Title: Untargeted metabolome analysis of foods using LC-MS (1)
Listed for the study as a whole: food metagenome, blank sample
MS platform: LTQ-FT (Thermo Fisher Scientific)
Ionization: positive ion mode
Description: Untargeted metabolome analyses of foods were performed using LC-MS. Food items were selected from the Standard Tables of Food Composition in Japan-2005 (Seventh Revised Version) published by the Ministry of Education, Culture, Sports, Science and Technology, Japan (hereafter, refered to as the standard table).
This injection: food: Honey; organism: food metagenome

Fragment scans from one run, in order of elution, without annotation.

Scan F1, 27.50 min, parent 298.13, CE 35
162.955	2
207.926	11
252.043	2
280.116	100
289.026	21

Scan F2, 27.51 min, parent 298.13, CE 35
162.908	3
207.992	13
280.202	100
289.073	38

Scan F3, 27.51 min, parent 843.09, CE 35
572.720	30
586.953	44
716.635	48
743.550	51
759.036	32
782.561	44
788.403	78
789.439	33
824.506	100
825.192	92

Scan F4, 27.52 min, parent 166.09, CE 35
119.949	100
148.944	7

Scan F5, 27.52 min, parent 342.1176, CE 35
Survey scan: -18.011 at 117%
181.044	9
199.132	4
253.158	6
259.059	7
270.996	9
289.150	7
297.154	21
307.155	10
325.043	100
326.141	5

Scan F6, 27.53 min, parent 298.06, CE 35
208.130	3
252.114	3
280.129	100
288.995	8

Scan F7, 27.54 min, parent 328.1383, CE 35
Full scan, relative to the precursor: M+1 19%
310.158	100

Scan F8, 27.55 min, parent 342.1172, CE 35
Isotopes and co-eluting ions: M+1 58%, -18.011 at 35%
288.901	5
296.235	22
306.119	8
324.127	100
325.084	6

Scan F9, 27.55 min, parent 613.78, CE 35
236.897	19
298.186	13
452.135	12
502.996	14
577.373	33
578.114	23
584.415	11
595.313	53
596.159	100
604.960	19

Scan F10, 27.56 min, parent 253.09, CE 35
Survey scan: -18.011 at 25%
96.988	4
186.873	6
188.905	15
192.977	5
199.036	14
204.913	4
206.996	26
217.014	40
225.164	8
235.028	100

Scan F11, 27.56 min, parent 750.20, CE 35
684.481	4
690.173	5
700.331	4
714.444	3
720.621	4
722.367	48
726.339	14
731.269	10
732.403	100
738.429	17

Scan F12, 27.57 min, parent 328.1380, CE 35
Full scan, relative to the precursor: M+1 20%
310.133	100

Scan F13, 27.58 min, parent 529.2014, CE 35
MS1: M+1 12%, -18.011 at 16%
187.976	6
205.036	13
247.200	4
349.244	28
350.031	3
367.157	100
493.398	7
502.184	3
511.198	45
512.224	3

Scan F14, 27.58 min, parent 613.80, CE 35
443.130	17
448.498	18
494.325	28
502.650	68
503.349	52
561.623	17
578.218	15
586.357	20
595.264	100
596.396	47

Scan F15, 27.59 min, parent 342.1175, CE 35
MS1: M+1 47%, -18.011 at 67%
288.946	3
296.146	25
306.150	9
324.162	100
325.144	6

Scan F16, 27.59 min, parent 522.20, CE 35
360.418	62
389.899	8
414.149	9
431.878	10
437.943	15
443.342	12
486.307	13
503.288	15
504.305	100
513.169	32

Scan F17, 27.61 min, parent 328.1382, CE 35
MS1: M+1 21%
310.225	100

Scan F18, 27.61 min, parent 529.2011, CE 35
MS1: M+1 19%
205.022	13
247.041	7
349.289	10
357.736	6
367.194	100
373.158	5
475.257	3
493.239	5
511.155	48
520.021	8

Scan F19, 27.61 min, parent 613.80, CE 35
432.739	31
463.370	28
502.722	36
523.654	16
524.531	15
532.209	16
595.355	100
596.045	32
596.930	30
597.636	35

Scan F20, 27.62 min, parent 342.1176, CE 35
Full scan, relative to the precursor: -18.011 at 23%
181.092	9
258.899	6
271.110	5
289.086	14
297.126	21
307.027	18
324.251	13
325.115	100
325.967	7
333.892	7

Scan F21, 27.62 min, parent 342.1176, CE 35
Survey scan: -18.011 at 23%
288.762	4
296.102	22
306.190	9
324.102	100
325.113	6

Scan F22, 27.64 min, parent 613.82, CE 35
433.194	32
451.292	21
470.180	18
493.981	23
503.110	55
523.228	20
583.827	18
595.318	100
596.281	69
604.352	21

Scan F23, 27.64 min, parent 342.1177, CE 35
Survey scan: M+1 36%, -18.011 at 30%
181.141	7
223.212	6
271.094	6
289.028	10
296.111	3
297.144	21
307.120	17
324.215	9
325.138	100
326.066	5

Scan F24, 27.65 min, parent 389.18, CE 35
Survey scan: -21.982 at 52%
227.182	22
274.150	7
281.034	6
298.833	100
341.114	6
343.001	10
362.446	11
371.253	60
379.955	37
380.783	7

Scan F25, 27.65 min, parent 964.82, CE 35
388.395	32
522.353	16
539.009	20
766.559	29
875.508	15
900.470	18
918.707	12
928.504	16
945.978	100
947.314	29

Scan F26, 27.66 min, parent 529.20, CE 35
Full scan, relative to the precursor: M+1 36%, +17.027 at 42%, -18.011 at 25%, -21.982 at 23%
188.191	7
205.020	15
313.251	6
331.287	6
349.165	29
367.254	100
439.223	8
502.156	7
511.174	87
512.186	12

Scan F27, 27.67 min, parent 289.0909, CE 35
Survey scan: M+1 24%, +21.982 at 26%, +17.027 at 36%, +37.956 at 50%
126.922	28
199.043	9
210.932	15
222.925	9
228.888	7
234.974	7
243.113	16
253.039	39
271.110	100
279.992	28

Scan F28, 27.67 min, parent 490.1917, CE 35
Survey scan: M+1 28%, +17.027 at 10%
282.163	3
292.049	7
310.180	73
328.044	58
409.184	5
428.322	4
454.095	12
469.311	3
472.160	100
480.946	5

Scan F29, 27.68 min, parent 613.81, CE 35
433.345	19
434.207	17
451.174	23
493.962	24
502.863	100
532.313	23
547.768	14
578.389	18
595.297	57
596.334	52

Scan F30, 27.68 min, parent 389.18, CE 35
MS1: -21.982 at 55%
227.143	54
269.291	9
288.956	7
299.133	97
300.297	23
343.025	9
361.355	9
371.131	100
372.027	12
379.765	49

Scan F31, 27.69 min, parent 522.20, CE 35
254.191	36
325.318	13
360.235	100
431.901	43
458.077	14
486.462	76
494.965	73
503.696	68
504.361	85
504.987	55

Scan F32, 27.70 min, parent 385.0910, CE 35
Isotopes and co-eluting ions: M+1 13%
259.078	11
265.022	7
276.987	42
295.051	56
319.103	6
325.104	62
336.929	6
349.006	36
367.098	100
375.713	9

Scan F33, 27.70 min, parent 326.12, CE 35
254.090	5
268.241	9
269.272	31
270.249	7
272.025	17
280.154	16
289.283	8
289.912	42
291.078	6
308.159	100

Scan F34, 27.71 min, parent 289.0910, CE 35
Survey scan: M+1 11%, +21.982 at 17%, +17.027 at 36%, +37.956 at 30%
127.001	47
162.918	10
169.000	10
198.893	9
234.959	12
243.090	10
253.055	32
261.060	12
271.034	100
280.112	43

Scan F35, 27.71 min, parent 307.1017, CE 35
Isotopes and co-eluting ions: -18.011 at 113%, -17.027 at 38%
144.951	10
241.069	14
242.915	10
247.084	10
253.068	9
260.890	20
271.003	40
279.012	10
288.969	100
290.025	12

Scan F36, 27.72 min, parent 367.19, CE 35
188.150	9
204.969	100
247.097	29
277.246	8
298.081	25
301.009	8
331.204	18
332.314	8
349.089	96
350.161	16

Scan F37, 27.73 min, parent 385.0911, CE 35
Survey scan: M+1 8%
259.067	9
264.896	5
277.014	26
294.875	57
307.190	8
325.033	50
337.024	9
348.992	31
366.988	100
375.855	10

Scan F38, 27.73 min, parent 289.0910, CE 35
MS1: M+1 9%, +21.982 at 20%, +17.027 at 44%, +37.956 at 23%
126.856	28
199.000	14
200.968	9
208.029	18
210.894	11
235.132	9
243.162	8
253.109	23
271.098	100
280.075	35

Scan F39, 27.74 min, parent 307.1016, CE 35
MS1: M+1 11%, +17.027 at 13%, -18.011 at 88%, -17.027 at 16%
144.995	15
229.135	7
240.999	11
243.039	12
253.031	12
260.999	20
271.077	38
271.970	7
289.068	100
290.043	10

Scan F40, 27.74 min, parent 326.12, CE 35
259.925	4
268.076	14
269.202	41
270.268	8
272.026	7
280.159	21
289.904	47
291.109	13
308.143	100
317.251	5

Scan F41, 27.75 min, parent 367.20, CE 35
187.099	30
188.061	10
204.979	87
247.151	18
271.181	10
298.213	28
331.291	24
349.098	100
350.091	9
358.254	11

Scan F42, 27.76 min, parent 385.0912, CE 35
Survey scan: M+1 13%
258.958	9
265.005	6
276.988	28
294.954	73
307.017	6
325.104	46
337.108	7
349.146	37
366.987	100
375.734	7

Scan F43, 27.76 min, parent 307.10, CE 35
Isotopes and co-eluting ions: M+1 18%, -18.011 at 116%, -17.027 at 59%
144.989	17
211.004	7
228.958	7
240.848	9
253.056	7
261.080	26
271.005	27
272.101	6
288.975	100
289.912	6

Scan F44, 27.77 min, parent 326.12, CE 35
236.109	8
268.270	14
269.204	49
270.293	16
272.049	14
280.125	29
289.945	60
291.092	10
308.082	100
309.098	5

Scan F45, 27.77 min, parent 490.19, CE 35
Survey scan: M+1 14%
166.142	3
292.237	4
300.903	2
310.105	62
328.163	63
402.295	2
448.813	2
454.205	11
472.253	100
473.323	2

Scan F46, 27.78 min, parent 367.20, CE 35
186.961	15
205.114	78
224.094	11
277.311	12
298.005	28
325.085	8
330.940	15
349.061	100
350.174	8
357.904	11

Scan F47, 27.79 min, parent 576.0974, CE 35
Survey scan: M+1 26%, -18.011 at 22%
378.100	24
443.338	27
456.207	29
486.066	95
494.576	34
540.291	51
548.205	25
549.328	37
557.338	100
558.141	79

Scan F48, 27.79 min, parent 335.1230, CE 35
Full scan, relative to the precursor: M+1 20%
257.121	40
281.140	7
287.175	4
299.194	17
317.139	100

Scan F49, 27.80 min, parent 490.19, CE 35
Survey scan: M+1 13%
166.023	2
292.057	3
310.122	71
328.177	64
454.298	6
472.292	100

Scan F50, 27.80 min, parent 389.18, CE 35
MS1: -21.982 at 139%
135.152	7
227.049	25
261.911	57
299.082	100
343.027	23
371.300	96
379.811	22

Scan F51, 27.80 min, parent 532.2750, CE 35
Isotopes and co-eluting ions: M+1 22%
205.124	18
331.124	12
349.067	16
366.842	17
370.142	18
374.328	15
420.304	17
448.311	14
514.361	100
523.655	47

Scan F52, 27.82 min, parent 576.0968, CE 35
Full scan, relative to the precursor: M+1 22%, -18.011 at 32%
336.685	14
429.662	12
450.103	18
469.389	16
486.043	48
539.696	30
540.548	20
557.550	96
558.306	100
567.720	13

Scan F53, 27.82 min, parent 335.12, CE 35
257.067	40
281.179	6
287.128	3
299.143	20
317.146	100

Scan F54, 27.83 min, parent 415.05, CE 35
215.099	7
253.131	9
269.257	11
295.077	6
309.326	15
324.226	74
325.150	100
376.907	7
396.309	31
397.331	27

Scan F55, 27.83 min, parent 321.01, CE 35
175.884	31
176.867	24
257.301	11
275.304	19
293.995	52
303.098	100

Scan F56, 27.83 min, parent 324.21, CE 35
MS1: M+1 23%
212.114	4
233.898	2
268.137	100
288.121	3
306.205	14

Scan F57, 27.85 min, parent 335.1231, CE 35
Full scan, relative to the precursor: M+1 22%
257.192	40
271.202	2
281.256	6
287.172	3
299.162	19
317.197	100

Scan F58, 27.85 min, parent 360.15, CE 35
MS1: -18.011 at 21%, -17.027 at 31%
162.933	10
180.012	4
198.170	4
258.848	3
288.930	7
307.280	3
324.860	100
332.343	10
342.071	51
342.994	8

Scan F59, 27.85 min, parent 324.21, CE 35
212.143	3
268.204	100
306.082	16

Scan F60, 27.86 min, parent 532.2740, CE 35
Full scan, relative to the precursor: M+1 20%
166.141	21
280.192	30
349.312	64
364.312	17
429.185	19
487.144	43
496.258	25
514.161	100
515.068	20
520.676	20

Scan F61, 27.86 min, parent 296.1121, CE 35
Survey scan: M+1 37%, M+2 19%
173.956	3
188.115	52
214.086	6
218.103	6
224.098	16
242.099	16
250.096	3
260.062	19
278.156	100
279.224	3

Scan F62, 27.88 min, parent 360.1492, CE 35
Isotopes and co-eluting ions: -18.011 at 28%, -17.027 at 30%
144.820	2
198.172	3
233.931	3
240.981	4
289.242	4
306.796	3
324.853	100
332.309	9
342.137	22
343.160	4

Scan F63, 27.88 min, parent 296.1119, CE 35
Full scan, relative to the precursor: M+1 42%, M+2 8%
173.947	4
188.038	53
214.195	6
218.114	5
224.057	18
232.181	3
242.083	20
260.085	17
278.141	100
279.202	4

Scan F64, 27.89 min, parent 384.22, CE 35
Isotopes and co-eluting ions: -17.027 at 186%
165.967	4
218.127	4
222.209	4
252.165	37
325.026	7
348.060	27
366.181	100
367.140	9
374.832	15
376.339	4

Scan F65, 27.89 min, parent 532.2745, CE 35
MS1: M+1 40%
166.077	38
204.954	61
349.324	38
442.312	20
473.219	16
475.443	25
495.909	20
505.422	22
514.351	100
515.044	41

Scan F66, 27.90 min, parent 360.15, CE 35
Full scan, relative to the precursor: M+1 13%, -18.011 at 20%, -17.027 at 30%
162.932	4
288.853	8
306.819	3
325.069	100
332.305	10
342.210	30
344.202	2

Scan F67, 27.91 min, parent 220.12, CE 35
89.963	21
115.843	3
174.092	9
183.993	26
192.066	8
202.029	100

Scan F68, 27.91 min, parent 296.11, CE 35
174.106	3
186.113	3
188.067	43
214.122	6
218.214	7
224.056	24
232.259	3
242.129	23
260.213	18
278.143	100

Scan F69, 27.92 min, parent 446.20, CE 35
266.190	4
284.150	2
428.229	100

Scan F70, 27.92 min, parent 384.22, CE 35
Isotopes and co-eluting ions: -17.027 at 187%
252.148	62
276.283	13
294.139	38
320.242	9
348.104	30
357.666	100
366.140	80
367.136	60

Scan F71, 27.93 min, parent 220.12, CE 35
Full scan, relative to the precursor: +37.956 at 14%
89.906	20
115.912	2
174.062	6
184.005	28
192.038	6
202.054	100

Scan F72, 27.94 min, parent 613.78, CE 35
332.066	20
443.463	19
451.315	39
502.895	40
505.686	27
553.771	49
577.150	28
577.769	24
595.341	100
596.581	39

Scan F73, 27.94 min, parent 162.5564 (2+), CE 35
90.640	2
96.922	6
102.770	3
107.011	11
114.909	7
116.962	91
126.955	9
134.856	22
144.872	100

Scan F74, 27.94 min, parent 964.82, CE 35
502.293	21
529.572	87
541.364	29
711.545	30
714.559	26
791.966	29
843.906	100
910.258	38
929.121	73
946.512	65

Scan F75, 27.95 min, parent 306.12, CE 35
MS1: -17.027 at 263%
204.048	6
208.155	6
214.061	3
219.067	11
236.974	5
252.163	3
270.865	58
288.145	68
289.002	100
296.756	3

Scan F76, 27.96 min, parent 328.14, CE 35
131.919	5
178.047	27
284.228	2
292.120	2
310.166	100

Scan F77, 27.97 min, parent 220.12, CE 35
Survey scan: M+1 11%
89.961	26
115.901	4
174.042	5
184.080	30
192.020	7
202.062	100

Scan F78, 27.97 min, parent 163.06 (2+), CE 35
84.944	2
89.000	2
96.984	2
102.102	3
107.016	15
114.850	9
116.893	69
126.999	3
134.946	16
144.942	100

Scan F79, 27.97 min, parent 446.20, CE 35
248.188	3
266.160	4
284.255	2
428.258	100

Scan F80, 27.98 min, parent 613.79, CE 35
274.203	9
388.081	20
400.141	17
417.997	16
483.419	25
493.895	13
566.946	17
592.388	100
595.629	41
596.478	57

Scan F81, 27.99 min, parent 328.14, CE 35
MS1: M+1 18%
132.067	3
177.994	34
284.315	2
310.184	100

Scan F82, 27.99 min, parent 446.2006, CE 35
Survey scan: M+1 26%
220.072	3
266.313	6
410.363	7
419.320	2
428.305	100
437.242	5

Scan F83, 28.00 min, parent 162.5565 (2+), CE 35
84.844	3
96.809	5
102.901	2
106.857	10
114.897	7
116.996	76
121.021	2
127.049	10
134.800	21
144.923	100

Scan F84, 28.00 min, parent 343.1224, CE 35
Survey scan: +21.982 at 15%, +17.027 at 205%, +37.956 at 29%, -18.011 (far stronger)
180.952	79
228.284	27
229.111	16
253.008	34
271.094	29
296.275	16
307.080	13
316.326	19
325.101	100
333.846	38

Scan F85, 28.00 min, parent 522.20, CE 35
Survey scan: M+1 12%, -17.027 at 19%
344.691	12
359.297	6
378.109	25
480.214	21
485.872	31
494.185	11
503.258	8
504.283	100
505.410	30
512.774	21

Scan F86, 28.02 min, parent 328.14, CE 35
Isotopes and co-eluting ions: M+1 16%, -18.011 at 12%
131.977	3
178.012	31
310.179	100

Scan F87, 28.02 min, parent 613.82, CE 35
484.211	22
493.297	20
494.167	22
523.274	22
542.131	18
577.317	22
586.815	31
595.419	100
596.351	41
602.753	23

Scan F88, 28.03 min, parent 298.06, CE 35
162.952	7
189.044	2
199.138	4
207.988	30
244.121	4
252.082	3
262.258	3
280.007	97
288.958	100
289.769	2

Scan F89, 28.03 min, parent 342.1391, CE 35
181.021	39
228.155	9
252.911	8
259.026	12
270.996	9
288.931	29
297.074	9
306.930	18
325.136	100
326.152	24

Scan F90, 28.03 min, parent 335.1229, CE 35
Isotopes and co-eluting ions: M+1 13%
257.196	14
258.194	37
282.195	5
288.172	3
300.105	17
317.157	19
318.190	100

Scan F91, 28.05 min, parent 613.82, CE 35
433.148	14
443.213	19
451.317	18
524.139	14
542.864	20
577.326	18
586.675	23
595.280	100
596.331	51
600.056	14

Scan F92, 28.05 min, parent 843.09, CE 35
662.711	100

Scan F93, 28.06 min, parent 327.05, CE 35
194.086	14
201.055	33
215.145	16
227.167	46
250.984	51
261.244	14
270.073	39
290.905	51
309.072	100
318.070	24

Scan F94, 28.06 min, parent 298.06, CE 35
144.812	9
162.880	14
189.071	4
198.898	16
207.993	53
225.240	8
262.223	6
279.287	22
280.164	89
288.915	100

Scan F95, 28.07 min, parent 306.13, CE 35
142.009	9
179.874	6
208.055	12
214.120	6
218.958	19
246.257	11
260.073	7
271.133	38
288.155	100
289.036	82

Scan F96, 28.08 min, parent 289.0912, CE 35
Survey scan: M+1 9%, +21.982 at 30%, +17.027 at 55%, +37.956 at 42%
126.928	25
211.095	16
222.993	7
225.108	7
227.010	5
241.058	6
243.063	10
253.115	20
271.034	100
279.976	11

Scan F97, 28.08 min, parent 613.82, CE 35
418.501	24
451.125	24
487.731	19
523.938	40
544.313	17
559.273	28
577.302	18
578.444	19
595.351	100
596.344	89

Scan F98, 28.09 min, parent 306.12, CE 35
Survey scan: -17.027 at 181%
123.108	5
141.950	4
200.840	4
208.037	10
214.008	6
219.105	18
236.975	12
271.193	55
288.134	99
288.986	100

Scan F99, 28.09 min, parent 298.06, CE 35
162.849	9
188.016	4
199.134	3
207.930	45
244.086	6
251.055	4
262.267	3
279.243	15
280.185	68
288.994	100

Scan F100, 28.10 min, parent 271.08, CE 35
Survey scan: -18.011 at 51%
193.003	12
205.003	14
211.082	10
223.193	9
225.052	10
229.074	8
235.144	17
241.086	11
253.092	100
254.083	15
